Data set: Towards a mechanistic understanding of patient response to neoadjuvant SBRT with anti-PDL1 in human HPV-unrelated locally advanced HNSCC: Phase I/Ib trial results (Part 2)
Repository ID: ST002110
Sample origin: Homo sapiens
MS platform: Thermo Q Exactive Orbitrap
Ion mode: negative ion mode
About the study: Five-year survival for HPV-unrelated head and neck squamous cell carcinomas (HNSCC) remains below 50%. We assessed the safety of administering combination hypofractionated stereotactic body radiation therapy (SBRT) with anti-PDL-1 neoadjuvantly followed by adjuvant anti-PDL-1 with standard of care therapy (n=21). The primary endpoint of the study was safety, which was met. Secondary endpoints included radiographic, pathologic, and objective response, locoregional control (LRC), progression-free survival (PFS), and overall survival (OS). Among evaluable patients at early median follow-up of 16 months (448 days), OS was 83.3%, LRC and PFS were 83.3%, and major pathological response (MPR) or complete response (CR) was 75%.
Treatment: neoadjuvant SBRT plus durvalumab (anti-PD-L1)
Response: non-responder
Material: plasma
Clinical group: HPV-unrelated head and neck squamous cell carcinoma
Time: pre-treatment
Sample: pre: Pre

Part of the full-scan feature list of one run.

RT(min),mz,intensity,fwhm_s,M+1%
3.79,184.062,4.0e4,3,-
3.79,293.176,4.0e4,2,-
3.79,199.133,4.0e4,2,-
3.79,116.070,3.7e4,7,-
3.79,199.169,3.5e4,15,-
3.79,203.128,3.3e4,5,-
3.79,259.155,3.3e4,6,-
3.79,269.176,3.2e4,2,-
3.79,145.061,3.2e4,4,-
3.79,271.191,3.0e4,2,-
3.79,156.000,2.9e4,16,-
3.79,273.171,2.5e4,3,-
3.79,309.171,2.4e4,2,-
3.79,231.123,2.3e4,6,-
3.79,287.186,2.0e4,4,-
3.79,279.233,1.9e4,6,-
3.79,213.185,1.7e4,15,-
3.80,283.191,1.3e5,2,-
3.80,187.133,1.3e5,4,-
3.80,154.946,1.1e5,11,-
3.80,282.207,1.1e5,2,-
3.80,217.144,6.2e4,5,-
3.80,285.207,4.2e4,2,-
3.80,172.997,4.1e4,6,-
3.80,215.165,4.0e4,4,-
3.80,348.997,3.8e4,11,-
3.80,344.005,3.1e4,5,-
3.80,213.149,2.7e4,3,-
3.80,145.031,2.6e4,5,-
3.80,138.969,2.2e4,2,-
3.80,221.066,2.1e4,9,-
3.80,351.997,1.8e4,6,-
3.80,253.217,1.7e4,11,-
3.82,158.892,1.3e5,2,-
3.82,156.996,6.0e4,4,-
3.82,229.180,3.1e4,4,-
3.82,227.165,2.5e4,3,-
3.82,97.974,2.0e4,3,-
3.82,162.887,1.8e4,4,-
3.82,161.889,1.7e4,5,-
3.82,78.964,1.3e4,2,-
3.82,76.968,1.5e5,14,-
3.82,580.326,1.4e5,5,29
3.82,285.989,1.3e5,5,-
3.82,347.003,1.1e5,14,-
3.82,236.916,1.0e5,4,-
3.82,201.149,5.2e4,5,-
3.82,376.226,4.1e4,6,-
3.82,196.885,3.9e4,5,-
3.82,98.954,3.2e4,4,-
3.82,818.553,3.0e4,4,-
3.82,243.196,2.9e4,5,-
3.82,164.888,2.6e4,5,-
3.82,542.310,2.6e4,3,-
3.82,241.074,2.6e4,14,-
3.82,202.902,2.4e4,13,-
3.82,201.904,2.3e4,18,-
3.82,245.175,2.2e4,5,-
3.82,433.236,2.0e4,5,-
3.82,118.941,2.0e4,6,-
3.82,558.333,1.8e4,5,-
3.82,232.979,1.6e4,8,-
3.82,200.903,1.6e4,10,-
3.82,237.915,1.6e4,3,-
3.82,162.019,1.5e4,2,-
3.82,257.212,1.4e4,3,-
3.83,164.010,4.9e4,14,-
3.83,204.903,3.7e4,17,-
3.83,605.365,1.8e4,4,-
3.83,352.856,1.8e4,9,-
3.83,206.905,1.6e4,12,-
3.83,173.496,1.6e4,5,-
3.83,341.108,1.1e4,3,-
3.84,171.138,9.8e4,10,-
3.84,307.958,1.7e4,9,-
3.84,271.228,4.2e4,6,-
3.84,231.160,3.7e4,6,-
3.84,99.970,1.8e4,5,-
3.84,270.812,1.5e4,12,-
3.85,221.121,1.2e5,16,-
3.85,95.979,8.1e4,27,-
3.85,273.207,1.6e4,4,-
3.85,116.958,1.4e4,4,-
3.85,820.567,1.4e4,5,-
3.85,151.039,1.3e4,14,-
3.85,100.967,1.1e4,2,-
3.86,299.098,1.0e5,14,-
3.86,178.944,9.1e4,7,-
3.86,79.029,8.5e4,26,-
3.86,584.357,8.2e4,5,34
3.86,238.911,7.3e4,5,-
3.86,199.896,6.2e4,3,-
3.86,604.362,4.9e4,5,-
3.86,278.870,4.8e4,3,-
3.86,242.872,4.8e4,12,-
3.86,277.874,4.3e4,4,-
3.86,240.077,3.1e4,13,-
3.86,606.341,3.0e4,6,-
3.86,158.992,2.6e4,4,-
3.86,240.907,2.5e4,6,-
3.86,763.560,2.0e4,6,-
3.86,354.852,1.8e4,9,-
3.86,259.191,1.7e4,6,-
3.86,239.911,1.4e4,3,-
3.86,181.013,1.2e4,10,-
3.86,346.055,1.2e4,22,-
3.86,145.013,9.7e3,3,-
3.86,378.241,1.8e5,6,20
3.86,114.935,1.5e5,8,-
3.86,200.892,1.2e5,4,-
3.86,240.870,1.0e5,17,-
3.86,133.013,4.6e4,10,-
3.86,161.099,4.4e4,12,-
3.86,239.871,3.8e4,16,-
3.86,236.870,3.8e4,15,-
3.86,147.029,3.4e4,10,-
3.86,173.008,3.1e4,11,-
3.86,269.212,3.0e4,7,-
3.86,185.154,2.9e4,11,-
3.86,590.346,2.7e4,6,-
3.86,201.892,1.9e4,4,-
3.86,316.890,1.4e4,13,-
3.86,156.004,1.2e4,11,-
3.86,135.970,1.2e4,3,-
3.86,248.973,1.1e4,4,-
3.86,169.061,9.8e3,2,-
3.86,231.087,9.7e3,4,-
3.88,299.044,2.6e4,11,-
3.88,716.265,1.1e4,4,-
3.88,234.872,6.0e4,17,-
3.88,171.019,3.0e4,22,-
3.88,306.960,1.6e4,9,-
3.88,203.904,1.5e4,7,-
3.89,329.030,8.1e4,14,-
3.89,237.871,6.6e4,17,-
3.89,196.894,4.9e4,9,-
3.89,240.081,1.8e4,12,-
3.90,238.870,7.2e4,17,-
3.90,118.898,2.1e4,9,-
3.90,80.010,1.3e4,19,-
3.90,147.019,8.6e3,2,-
3.90,78.957,1.6e5,14,-
3.90,129.018,3.0e4,16,-
3.90,143.914,2.8e4,10,-
3.90,176.935,1.8e4,11,-
3.90,312.855,1.7e4,7,-
3.90,98.965,1.4e4,12,-
3.90,262.818,9.3e3,3,-
3.91,136.897,3.5e4,2,-
3.91,171.909,2.1e4,7,-
3.91,309.856,1.6e4,7,-
3.91,178.883,1.3e4,3,-
3.91,84.020,1.2e4,5,-
3.91,256.846,1.1e4,11,-
3.91,138.895,1.0e4,10,-
3.91,131.060,9.3e3,3,-
3.91,237.089,9.1e3,3,-
3.91,197.082,8.7e3,5,-
3.91,184.985,8.7e3,2,-
3.92,196.909,3.3e4,23,-
3.92,426.022,2.2e4,34,-
3.92,345.001,1.5e4,8,-
3.92,632.172,1.5e4,9,-
3.92,134.058,1.3e4,3,-
3.92,208.934,1.2e4,11,-
3.92,306.857,1.0e4,7,-
3.92,380.257,1.7e4,7,-
3.92,161.912,1.6e4,8,-
3.92,227.041,8.2e3,4,-
3.92,311.856,7.8e3,6,-
3.92,198.954,7.8e3,2,-
3.93,111.007,7.0e4,13,-
3.93,217.853,5.6e4,10,-
3.93,214.859,2.8e4,9,-
3.93,184.954,2.8e4,8,-
3.93,175.071,1.8e4,11,-
3.93,294.993,1.7e4,7,-
3.93,310.854,1.5e4,8,-
3.93,299.958,1.3e4,10,-
3.93,176.894,1.2e4,10,-
3.93,149.060,8.9e3,3,-
3.94,66.016,7.0e4,24,-
3.94,290.945,2.4e4,7,-
3.95,173.496,9.4e3,4,-
3.95,272.883,8.7e4,13,-
3.95,151.069,8.5e3,2,-
3.96,294.831,1.5e5,7,30
3.96,104.034,8.6e3,3,-
3.97,158.892,1.9e5,11,-
3.97,348.000,1.8e5,23,-
3.97,192.910,5.8e4,15,-
3.97,138.889,5.7e4,9,-
3.97,174.946,4.7e4,15,-
3.97,96.976,4.2e4,24,-
3.97,244.939,4.0e4,8,-
3.97,207.105,2.2e4,19,-
3.97,156.959,1.9e4,7,-
3.97,273.883,1.9e4,12,-
3.97,334.797,1.9e4,8,-
3.97,218.852,1.8e4,10,-
3.97,117.002,1.8e4,25,-
3.97,66.010,1.6e4,10,-
3.97,234.819,1.6e4,5,-
3.97,292.836,1.4e4,5,-
3.97,93.021,1.3e4,16,-
3.97,174.886,1.2e4,20,-
3.97,116.958,1.1e4,4,-
3.97,210.930,1.1e4,2,-
3.97,144.974,8.8e3,6,-
3.97,184.985,7.8e3,9,-
3.97,93.027,3.3e4,28,-
3.97,116.078,1.1e4,14,-
3.98,340.796,2.7e4,10,-
3.98,171.076,9.5e3,9,-
3.99,346.993,6.0e4,22,-
3.99,200.949,3.1e4,9,-
3.99,505.988,1.7e4,28,-
3.99,339.796,1.4e4,8,-
3.99,110.071,1.4e4,22,-
3.99,349.005,1.1e4,7,-
3.99,311.013,9.9e3,3,-
3.99,134.054,9.3e3,5,-
3.99,330.033,7.2e3,3,-
4.00,195.905,1.9e5,13,-
4.00,89.013,8.1e4,25,-
4.00,115.005,4.0e4,34,-
4.00,291.083,2.3e4,13,-
4.00,337.796,2.2e4,8,-
4.00,338.795,1.9e4,8,-
4.00,210.925,1.5e4,26,-
4.00,108.038,1.4e4,13,-
4.00,202.928,1.1e4,7,-
4.00,144.110,9.9e3,13,-
4.00,158.054,9.4e3,13,-
4.00,87.027,9.0e3,2,-
4.00,130.050,8.8e3,4,-
4.00,123.007,8.5e3,6,-
4.00,140.001,8.0e3,3,-
4.00,239.105,7.5e3,4,-
4.00,161.034,7.5e3,2,-
4.00,172.141,6.3e3,3,-
4.01,101.974,9.3e3,8,-
4.04,158.046,1.8e4,15,-
4.04,169.051,1.5e4,22,-
4.05,119.043,1.3e4,21,-
4.05,170.046,8.3e3,4,-
4.05,164.065,8.1e3,3,-
4.05,163.050,7.6e3,3,-
4.05,160.934,7.6e3,5,-
4.06,131.035,1.1e5,16,8
4.06,115.029,3.4e4,25,-
4.06,254.961,2.2e4,14,-
4.06,146.054,1.8e4,19,-
4.06,191.093,1.8e4,21,-
4.06,154.927,1.5e4,21,-
4.06,210.078,1.4e4,19,-
4.06,220.913,1.3e4,13,-
4.06,162.077,1.1e4,15,-
4.06,141.984,9.6e3,6,-
4.06,215.093,8.7e3,9,-
4.06,200.954,7.7e3,4,-
4.07,156.920,3.6e4,24,-
4.07,182.988,1.2e4,9,-
4.07,184.874,8.3e3,4,-
4.07,96.027,7.4e3,6,-
4.08,99.005,1.5e5,19,-
4.08,107.037,2.6e4,17,-
4.08,246.981,1.8e4,7,-
4.08,369.982,1.7e4,17,-
4.08,270.942,9.8e3,5,-
4.08,185.046,8.4e3,8,-
4.08,125.071,8.4e3,15,-
4.08,178.979,7.5e3,3,-
4.09,100.984,8.0e4,23,-
4.09,162.959,4.6e4,9,-
4.09,204.970,3.6e4,8,-
4.09,74.960,3.4e4,19,-
4.09,181.008,3.2e4,10,-
4.09,122.966,1.8e4,9,-
4.09,162.019,1.3e4,21,-
4.09,103.029,1.1e4,22,-
4.09,105.018,8.4e3,3,-
4.09,190.887,8.3e3,3,-
4.09,234.983,8.2e3,11,-
4.09,152.977,7.1e4,10,-
4.09,166.993,5.8e4,8,-
4.09,138.909,2.8e4,27,-
4.09,188.938,2.2e4,9,-
4.09,214.073,2.1e4,13,-
4.09,136.897,1.8e4,5,-
4.09,118.950,1.7e4,21,-
4.09,139.061,1.3e4,15,-
4.09,199.062,1.3e4,11,-
4.09,204.088,1.2e4,17,-
4.09,152.034,8.5e3,5,-
4.09,182.922,8.4e3,3,-
4.09,149.082,7.8e3,5,-
4.09,150.055,7.1e3,4,-
4.10,136.990,8.7e3,4,-
4.11,222.936,1.3e4,10,-
4.11,116.971,3.7e4,12,-
4.11,232.965,3.0e4,8,-
4.11,228.931,2.0e4,8,-
4.11,208.920,1.0e4,7,-
4.12,198.965,1.9e4,11,-
4.12,164.977,1.3e4,11,-
4.12,207.088,1.2e4,14,-
4.12,200.057,1.2e4,13,-
4.12,209.004,1.2e4,8,-
4.12,131.081,1.1e4,22,-
4.12,176.057,1.0e4,15,-
4.12,196.868,9.0e3,5,-
4.13,148.050,1.9e5,14,8
4.13,107.043,1.6e5,24,13
4.13,158.892,1.5e5,17,-
4.13,163.061,1.3e5,15,-
4.13,150.066,1.2e5,21,8
4.13,176.983,1.0e5,14,-
4.13,175.061,7.7e4,13,-
4.13,162.066,7.5e4,16,-
4.13,133.039,6.7e4,20,-
4.13,160.050,4.9e4,12,-
4.13,190.954,4.3e4,7,-
4.13,178.061,4.1e4,19,-
4.13,187.062,4.1e4,11,-
4.13,110.043,4.1e4,20,-
4.13,161.046,3.8e4,16,-
4.13,164.956,3.3e4,12,-
4.13,202.073,3.3e4,13,-
4.13,184.949,2.9e4,9,-
4.13,190.072,2.5e4,14,-
4.13,174.066,2.4e4,13,-
4.13,147.055,2.0e4,19,-
4.13,180.077,2.0e4,15,-
4.13,168.077,1.9e4,14,-
4.13,207.945,1.8e4,21,-
4.13,194.988,1.8e4,8,-
4.13,176.082,1.6e4,20,-
4.13,158.035,1.6e4,15,-
4.13,129.044,1.5e4,22,-
4.13,160.062,1.4e4,16,-
4.13,238.833,1.4e4,12,-
4.13,172.051,1.3e4,7,-
4.13,165.066,1.3e4,7,-
4.13,131.060,1.2e4,17,-
4.13,434.724,1.1e4,16,-
4.13,154.935,1.1e4,17,-
4.13,232.083,1.1e4,13,-
4.13,196.062,1.0e4,15,-
4.13,164.963,1.0e4,14,-
4.13,156.964,1.0e4,8,-
4.13,126.066,8.8e3,7,-
4.14,138.066,9.4e4,21,-
4.14,104.024,6.3e4,21,-
4.14,139.050,5.7e4,20,-
4.14,135.055,5.3e4,20,-
4.14,92.926,3.1e4,14,-
4.14,94.924,2.1e4,15,-
4.14,122.071,1.5e4,15,-
4.14,76.957,1.5e4,20,-
4.14,228.088,1.4e4,14,-
4.14,188.057,1.3e4,15,-
4.14,111.038,9.7e3,16,-
4.14,214.939,8.5e3,12,-
4.14,142.995,8.3e3,6,-
4.14,121.039,1.2e5,17,-
4.14,149.046,6.1e4,17,-
4.14,92.032,6.0e4,28,-
4.14,102.955,6.0e4,13,-
4.14,94.028,5.0e4,23,-
4.14,218.949,4.5e4,8,-
4.14,111.055,4.3e4,18,-
4.14,213.001,3.3e4,16,-
4.14,173.956,2.6e4,30,-
4.14,156.954,2.2e4,10,-
4.14,180.925,2.1e4,10,-
4.14,104.952,2.0e4,13,-
4.14,178.972,2.0e4,20,-
4.14,194.939,1.9e4,7,-
4.14,178.902,1.8e4,13,-
4.14,143.035,1.6e4,19,-
4.14,177.041,1.3e4,16,-
4.14,217.072,1.1e4,16,-
4.14,166.956,1.1e4,4,-
4.14,155.035,1.1e4,14,-
4.14,155.946,1.1e4,15,-
4.14,196.072,1.0e4,14,-
4.14,190.887,1.0e4,4,-
4.14,184.915,1.0e4,12,-
4.14,149.071,9.2e3,16,-
4.14,110.968,8.0e3,8,-
4.14,165.018,7.9e3,3,-
4.14,147.019,7.8e3,8,-
4.14,280.989,7.8e3,8,-
4.15,146.035,4.7e4,19,-
4.15,231.937,3.1e4,13,-
4.15,137.045,2.5e4,14,-
4.15,240.945,2.3e4,13,-
4.15,128.958,2.0e4,11,-
4.15,126.055,1.8e4,22,-
